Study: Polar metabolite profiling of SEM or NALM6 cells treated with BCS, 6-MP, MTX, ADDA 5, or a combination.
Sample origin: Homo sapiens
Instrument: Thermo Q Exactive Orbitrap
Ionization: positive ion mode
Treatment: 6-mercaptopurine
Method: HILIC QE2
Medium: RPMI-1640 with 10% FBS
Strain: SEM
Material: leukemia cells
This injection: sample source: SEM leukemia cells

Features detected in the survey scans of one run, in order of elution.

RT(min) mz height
1.82 918.371 7.5e5
1.82 625.518 5.6e5
1.82 605.550 5.2e5
1.82 880.587 4.8e5
1.82 885.547 4.5e5
1.82 749.529 3.8e5
1.82 84.284 3.7e5
1.82 603.535 3.6e5
1.82 876.558 3.3e5
1.82 869.372 3.1e5
1.82 87.839 2.8e5
1.82 932.622 2.5e5
1.82 87.062 2.4e5
1.82 863.562 2.0e5
1.82 865.576 1.9e5
1.82 100.621 1.8e5
1.82 774.539 1.3e5
1.82 87.951 1.3e5
1.84 901.345 6.2e5
1.84 520.509 5.8e5
1.84 672.271 5.4e5
1.84 882.603 5.3e5
1.84 691.312 4.8e5
1.84 89.953 4.8e5
1.84 637.305 4.6e5
1.84 536.504 3.2e5
1.84 738.542 3.1e5
1.84 634.539 2.9e5
1.84 702.540 2.2e5
1.84 686.570 1.9e5
1.84 658.540 1.9e5
1.84 636.556 1.6e5
1.87 654.332 1.1e6
1.87 658.291 1.0e6
1.87 538.520 9.7e5
1.87 676.302 8.9e5
1.87 680.479 8.9e5
1.87 740.522 7.7e5
1.87 776.552 4.4e5
1.87 369.351 3.3e5
1.87 692.294 3.2e5
1.87 547.521 3.2e5
1.87 802.629 3.1e5
1.87 646.256 3.0e5
1.87 84.731 2.9e5
1.87 688.266 2.9e5
1.87 660.555 2.5e5
1.87 648.628 2.4e5
1.87 90.290 1.8e5
1.87 693.328 1.8e5
1.89 820.620 1.1e6
1.89 700.571 1.1e6
1.89 822.635 9.1e5
1.89 87.623 8.1e5
1.89 778.573 8.0e5
1.89 90.177 7.1e5
1.89 87.063 5.9e5
1.89 824.615 5.3e5
1.89 684.202 5.0e5
1.89 781.592 4.4e5
1.89 87.735 4.0e5
1.89 371.101 3.9e5
1.89 88.513 3.8e5
1.89 85.394 3.7e5
1.89 748.524 3.7e5
1.89 88.289 3.5e5
1.89 884.613 3.4e5
1.89 730.572 3.3e5
1.89 764.557 3.3e5
1.89 758.221 2.4e5
1.89 92.957 2.2e5
1.89 878.570 2.1e5
1.89 518.369 2.1e5
1.89 743.541 2.0e5
1.89 502.244 1.9e5
1.89 852.555 1.8e5
1.89 684.555 1.6e5
1.89 85.170 1.5e5
1.92 84.285 9.7e5
1.92 87.511 8.4e5
1.92 800.614 8.4e5
1.92 824.650 6.9e5
1.92 818.605 6.8e5
1.92 466.175 6.1e5
1.92 822.599 5.7e5
1.92 85.398 4.2e5
1.92 828.552 3.7e5
1.92 742.573 3.4e5
1.92 778.537 3.0e5
1.92 89.618 2.9e5
1.92 82.955 2.7e5
1.92 92.733 2.6e5
1.92 738.506 2.5e5
1.92 883.605 2.5e5
1.92 692.521 2.2e5
1.92 79.841 2.2e5
1.92 722.510 2.2e5
1.92 846.599 2.0e5
1.92 92.844 1.6e5
1.94 399.250 1.1e6
